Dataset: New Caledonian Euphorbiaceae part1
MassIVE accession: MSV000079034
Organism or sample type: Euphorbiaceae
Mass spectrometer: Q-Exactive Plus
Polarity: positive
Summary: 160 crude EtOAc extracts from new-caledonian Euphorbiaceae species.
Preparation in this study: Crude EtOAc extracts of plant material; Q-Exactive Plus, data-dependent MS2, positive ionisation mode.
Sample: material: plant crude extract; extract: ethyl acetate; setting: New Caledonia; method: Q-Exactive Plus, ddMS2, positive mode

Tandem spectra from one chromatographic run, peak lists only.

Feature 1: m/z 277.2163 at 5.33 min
93.0703 100
135.1168 78
121.1013 73
107.0858 67
79.0547 57
81.0704 35
149.1324 29
95.0858 29
67.0548 27
109.1014 18
133.1011 16
69.0705 16
55.0549 13
119.0856 13

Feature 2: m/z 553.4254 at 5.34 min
95.0859 100
81.0704 78
159.1168 60
145.1012 58
67.0549 58
119.0857 57
171.1168 56
109.1014 54
185.1324 54
133.1013 54
157.1011 52
107.0858 51
121.1013 46
93.0702 45

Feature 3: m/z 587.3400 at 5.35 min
269.0807 100
261.1485 86
281.1898 23
262.1520 12
299.1996 10
270.0840 10
185.0962 8
495.3260 8
199.1116 6
165.1279 5
173.0962 5
123.0806 4
227.1428 4
95.0857 4

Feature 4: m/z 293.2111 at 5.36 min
293.2112 100
151.1117 51
95.0496 28
81.0704 16
95.0859 15
107.0859 14
93.0702 13
67.0549 11
149.0959 10
163.1118 9
69.0705 9
119.0857 9
71.0861 9
109.1015 8

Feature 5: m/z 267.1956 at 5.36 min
119.0857 100
133.1012 86
203.1795 42
69.0705 39
91.0544 38
147.1167 30
79.0548 27
81.0704 27
67.0549 25
93.0702 23
105.0701 20
95.0859 18
137.0961 16
121.1012 16

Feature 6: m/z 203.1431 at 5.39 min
203.1430 100
143.0855 87
185.1324 35
157.1011 26
105.0701 19
147.1169 18
119.0857 15
159.1167 14
95.0859 13
133.1012 12
109.1014 10
119.0493 9
144.0888 8
107.0857 8

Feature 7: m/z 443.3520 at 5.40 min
219.1376 100
203.1428 68
95.0859 62
135.1167 53
217.1585 45
407.3300 44
109.1014 43
191.1793 43
123.1169 34
121.1012 34
107.0857 30
119.0857 29
135.0804 28
81.0703 27

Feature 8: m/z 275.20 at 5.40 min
133.1011 100
275.2003 90
105.0701 70
147.1167 57
119.0856 51
91.0546 49
81.0703 36
145.1012 29
131.0855 27
67.0548 27
95.0858 27
93.0702 25
107.0857 23
159.1166 21

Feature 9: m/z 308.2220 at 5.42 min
192.1382 100
164.1069 33
71.0861 27
99.0808 18
290.2114 12
107.0857 11
125.0963 9
193.1416 9
97.1015 8
80.0499 7
67.0549 6
262.2167 6
79.0548 5
81.0704 5

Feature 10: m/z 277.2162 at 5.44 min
93.0705 100
135.1172 73
121.1016 67
107.0861 59
79.0549 56
81.0706 40
95.0861 36
67.0550 29
149.1328 27
69.0706 19
133.1015 19
109.1017 17
105.0705 16
277.2168 16

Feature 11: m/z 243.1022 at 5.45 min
243.1020 100
215.1071 57
228.0784 30
197.0965 21
212.0835 12
200.0834 9
216.1103 7
187.1120 5
225.0913 5
229.0822 5
173.0965 5
184.0884 4
211.0755 3
172.0885 3

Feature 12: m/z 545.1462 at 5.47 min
459.1086 100
487.1038 54
471.1087 46
445.0923 29
460.1130 26
429.1001 24
427.0824 24
470.1006 22
456.0845 21
441.1014 14
488.1065 12
444.0850 11
428.0876 10
545.1458 10

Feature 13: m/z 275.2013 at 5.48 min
93.0705 100
133.1015 98
105.0704 86
119.0859 84
107.0860 72
81.0705 68
147.1171 66
121.1016 62
135.1171 60
79.0549 57
91.0548 55
275.2010 54
95.0861 54
67.0550 50

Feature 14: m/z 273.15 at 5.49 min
227.1427 100
255.1376 44
185.0959 39
213.0910 18
273.1476 17
187.1115 16
228.1461 13
231.1012 12
215.1065 11
217.0856 9
212.1192 9
213.1264 9
173.0959 7
256.1408 6

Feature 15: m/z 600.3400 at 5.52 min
299.1638 100
261.1482 52
300.1671 27
262.1516 12
187.0750 5
175.1115 3
123.1168 3

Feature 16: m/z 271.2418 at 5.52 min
271.2416 100
81.0703 57
95.0859 52
109.1014 48
147.1167 46
215.1792 43
161.1323 42
107.0857 41
121.1012 39
149.1323 33
123.1168 33
159.1166 33
201.1636 32
187.1480 32

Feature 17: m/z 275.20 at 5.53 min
275.2001 100
133.1011 96
119.0856 90
105.0701 89
147.1166 78
149.0959 65
91.0545 56
81.0703 54
107.0857 50
93.0702 48
67.0548 47
79.0547 43
145.1011 37
95.0858 36

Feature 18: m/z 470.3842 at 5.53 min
60.0450 100
216.1592 48
198.1487 23
280.2632 17
95.0858 14
81.0703 11
298.2737 10
74.0605 8
109.1013 8
69.0704 7
67.0548 7
83.0860 6
93.0701 6
121.1012 5

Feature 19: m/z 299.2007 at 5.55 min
213.1273 100
211.1117 57
173.0960 52
187.1117 40
199.1117 34
281.1894 29
225.1272 26
201.1272 20
185.0963 15
147.0804 14
197.0960 14
83.0860 14
239.1428 13
215.1431 12

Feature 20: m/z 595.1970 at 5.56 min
312.1352 100
311.1277 62
283.1328 48
269.1170 32
279.1015 17
313.1406 16
251.1066 14
253.1217 10
281.1170 9
223.1119 9
284.1366 6
298.1189 5
297.1124 5
124.0395 4

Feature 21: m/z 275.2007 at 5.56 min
149.0961 100
133.1012 77
107.0858 70
119.0857 70
105.0702 70
93.0703 63
147.1168 62
79.0547 59
67.0548 58
275.2004 58
81.0704 51
121.1013 44
91.0546 42
109.1014 40

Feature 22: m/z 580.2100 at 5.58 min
255.1011 100
283.0960 46
298.1194 39
227.1063 12
295.0961 6
299.1243 6
297.1115 5
284.1003 5
256.1052 4
269.1166 4

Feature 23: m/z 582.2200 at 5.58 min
255.1011 100
256.1045 29
227.1062 19
283.0959 14
298.1189 12
299.1238 10
284.1002 9
295.0959 7
297.1116 5
269.1166 4
228.1096 4
267.1013 3

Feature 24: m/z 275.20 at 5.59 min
275.2013 100
133.1015 93
105.0704 80
147.1171 79
119.0860 77
149.0965 66
107.0860 51
81.0706 45
67.0550 43
91.0548 43
93.0706 40
79.0549 36
95.0862 32
145.1016 31

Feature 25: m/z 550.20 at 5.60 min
295.0974 100
255.1023 58
296.1008 40
241.0866 38
227.1073 30
281.1180 20
283.0973 18
256.1058 17
239.1073 15
242.0903 12
267.1025 12
228.1108 10
284.1007 8
282.1213 7

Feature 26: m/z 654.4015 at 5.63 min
185.0961 100
227.1067 82
186.0994 26
228.1104 21
227.1411 16
269.1528 11
301.1795 9
173.0966 8
171.0802 8
199.1117 7
115.0758 7
251.1424 7
241.1225 6
241.1588 6

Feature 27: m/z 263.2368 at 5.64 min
95.0859 100
81.0704 99
67.0549 63
109.1014 63
123.1170 28
121.1014 24
263.2370 24
133.1012 23
93.0703 22
245.2262 21
57.0706 20
69.0705 19
107.0858 18
83.0860 18

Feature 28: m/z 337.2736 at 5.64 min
81.0704 100
95.0860 97
67.0549 66
109.1015 58
69.0705 52
83.0860 42
57.0342 32
123.1170 30
55.0550 29
97.1016 25
121.1013 21
107.0858 21
93.0703 20
133.1012 15

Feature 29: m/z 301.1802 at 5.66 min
185.0960 100
227.1426 49
227.1071 40
171.0803 32
115.0755 30
121.0650 29
55.0549 26
173.0960 25
269.1534 24
187.1114 21
73.0654 21
225.1272 20
199.1120 18
251.1429 16

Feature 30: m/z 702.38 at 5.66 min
539.3190 100
702.3748 61
540.3228 55
347.0947 7
541.3250 6

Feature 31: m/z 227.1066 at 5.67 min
185.0961 100
227.1067 60
186.0995 11
199.1118 6

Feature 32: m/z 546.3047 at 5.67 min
519.2936 100
461.2512 89
488.2616 29
546.3036 26
520.2966 22
462.2545 17
317.2086 14
489.2684 5
229.1202 4

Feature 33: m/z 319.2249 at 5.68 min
60.0451 100
319.2214 39
93.0701 26
147.1172 25
121.1022 24

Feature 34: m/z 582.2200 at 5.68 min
255.1021 100
298.1196 40
297.1126 30
256.1058 28
269.1176 23
283.0970 20
227.1070 18
299.1244 14
284.1018 10
265.0862 9
237.0916 7
295.0970 7
270.1214 6
239.1071 4

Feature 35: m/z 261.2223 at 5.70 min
243.2118 100
93.0707 92
121.1019 71
107.0863 70
81.0708 68
135.1174 60
261.2222 57
95.0863 55
131.0861 46
79.0551 43
67.0552 39
149.1330 39
145.1018 38
147.1175 33

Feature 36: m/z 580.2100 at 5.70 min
255.1026 100
298.1211 43
283.0976 34
297.1133 28
269.1183 20
227.1076 14
265.0869 8
295.0976 6
237.0919 6
299.1274 5
284.1038 5
256.1089 4
267.1026 4
239.1076 3

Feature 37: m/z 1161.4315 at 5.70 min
283.0977 100
255.1026 97
298.1208 71
297.1134 55
284.1016 22
299.1256 18
269.1183 13
256.1063 12
295.0979 8
265.0867 6
227.1076 5
285.1123 4

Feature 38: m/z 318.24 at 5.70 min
318.2419 100
217.1218 7
56.9658 6
60.0454 6
229.0877 5
81.0708 5
303.0499 5
271.1006 3
253.2193 3
247.0444 3
214.2639 3
173.7949 3

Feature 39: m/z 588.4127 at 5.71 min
588.4124 100
560.4174 14
447.3331 5
561.4202 3
474.3441 2
334.2470 1
448.3368 1
390.2392 1
475.3355 1
503.3226 1
570.4031 1

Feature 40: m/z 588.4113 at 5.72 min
588.4112 100
560.4160 16
561.4192 12
447.3319 7
448.3347 4
334.2473 2
474.3439 2
361.2591 1
475.3344 1
379.2695 1
562.4232 1
503.3242 1
390.2360 1
457.3148 1

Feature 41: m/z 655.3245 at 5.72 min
655.3245 100
341.1727 35
342.1762 5
323.1618 4
637.3176 1

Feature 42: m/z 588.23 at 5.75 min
105.0339 100
106.0371 12
560.4150 11
95.0496 7
447.3302 4

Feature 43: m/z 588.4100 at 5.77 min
105.0338 100
588.4098 44
106.0371 26
95.0495 7
560.4139 6

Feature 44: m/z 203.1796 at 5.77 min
203.1794 100
147.1168 91
95.0859 56
109.1014 41
133.1012 35
105.0702 35
107.0858 31
119.0857 27
121.1013 26
81.0704 25
161.1324 25
93.0703 12
175.1480 11
69.0704 11

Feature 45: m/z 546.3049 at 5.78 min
519.2932 100
461.2511 86
488.2621 31
546.3021 24
520.2968 23
462.2543 16
317.2082 10
489.2676 5

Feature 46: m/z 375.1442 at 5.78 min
271.1329 100
287.0913 97
315.1226 95
299.1276 66
287.1276 58
269.1173 49
243.1379 46
255.1013 34
253.1224 26
202.0989 21
297.1123 18
229.0858 17
270.1230 13
272.1366 12

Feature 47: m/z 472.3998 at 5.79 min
60.0451 100
216.1594 53
282.2789 32
198.1488 23
300.2896 16
95.0859 10
270.2789 8
109.1014 7
81.0703 7
69.0704 6
74.0606 6
121.1014 6
264.2682 5
252.2680 5

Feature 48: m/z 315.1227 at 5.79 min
269.1171 100
287.1276 54
241.1220 18
270.1205 15
243.1378 12
288.1310 7
255.1017 4
57.0706 4

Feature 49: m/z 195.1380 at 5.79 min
81.0704 100
93.0703 74
135.1168 60
67.0548 59
95.0859 56
79.0548 37
81.0340 36
133.1012 35
107.0858 33
159.1167 31
195.1378 29
149.1324 27
83.0496 26
91.0546 24

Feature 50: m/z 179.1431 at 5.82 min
81.0704 100
95.0859 89
67.0549 84
179.1430 76
79.0548 54
93.0703 45
91.0547 43
119.0857 41
97.0652 41
83.0497 35
133.1012 31
161.1324 29
105.0702 28
83.0860 24

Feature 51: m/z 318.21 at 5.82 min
318.2115 100
60.0451 30
107.0858 21
109.1013 19
93.0701 16
81.0703 15
69.0703 14
133.1012 13
95.0858 12
121.1010 12
105.0700 11
67.0548 11
216.1528 6
161.0963 6

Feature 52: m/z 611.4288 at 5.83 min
317.2086 100
335.2065 75
353.2174 15
336.2089 15
318.2122 10
354.2186 5

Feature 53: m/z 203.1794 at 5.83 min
147.1168 100
203.1794 90
105.0702 69
133.1013 45
109.1015 44
95.0859 43
119.0857 36
161.1324 30
107.0858 24
81.0704 23
121.1012 20
175.1481 18
69.0705 13
91.0547 10

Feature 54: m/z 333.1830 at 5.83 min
283.1159 100
225.0790 94
81.0705 93
95.0861 87
135.1167 66
329.1160 61
107.0857 57
315.1631 56
322.1194 55
331.1328 54
175.8491 47
63.9046 44

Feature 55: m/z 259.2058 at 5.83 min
189.1273 100
259.2055 45
105.0702 41
145.1011 26
147.1168 25
117.0700 25
161.1324 25
131.0855 23
143.0854 22
133.1012 22
129.0699 21
83.0860 20
55.0549 20
133.0648 18

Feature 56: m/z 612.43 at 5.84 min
317.2094 100
335.2072 96
336.2097 51
318.2134 39
353.2183 22
337.2055 18
354.2209 12
595.3945 7
355.2094 6

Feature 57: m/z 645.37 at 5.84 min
351.1471 100
237.0786 50
189.0058 40
255.0892 35
253.0734 26
185.0110 24
349.1468 23
174.9903 19
199.0265 18
229.0377 16
203.0214 16
243.0892 15
157.0160 14
211.0268 14

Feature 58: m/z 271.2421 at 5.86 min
271.2419 100
95.0859 41
81.0704 40
109.1015 37
215.1794 35
147.1168 35
161.1325 33
201.1637 30
121.1013 29
149.1324 27
107.0858 27
119.0857 27
159.1168 25
123.1170 24

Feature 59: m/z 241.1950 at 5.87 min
241.1949 100
185.1325 59
199.1480 51
173.1324 50
171.1167 35
143.0855 30
131.0856 28
129.0699 23
117.0701 21
157.1011 20
147.1167 12
69.0705 11
161.1323 9
57.0706 9

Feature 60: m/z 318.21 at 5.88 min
318.2095 100
95.0860 22
60.0452 20
107.0859 14
58.9516 13
109.1018 12
93.0702 12
71.0498 11
88.8669 11
90.1023 9
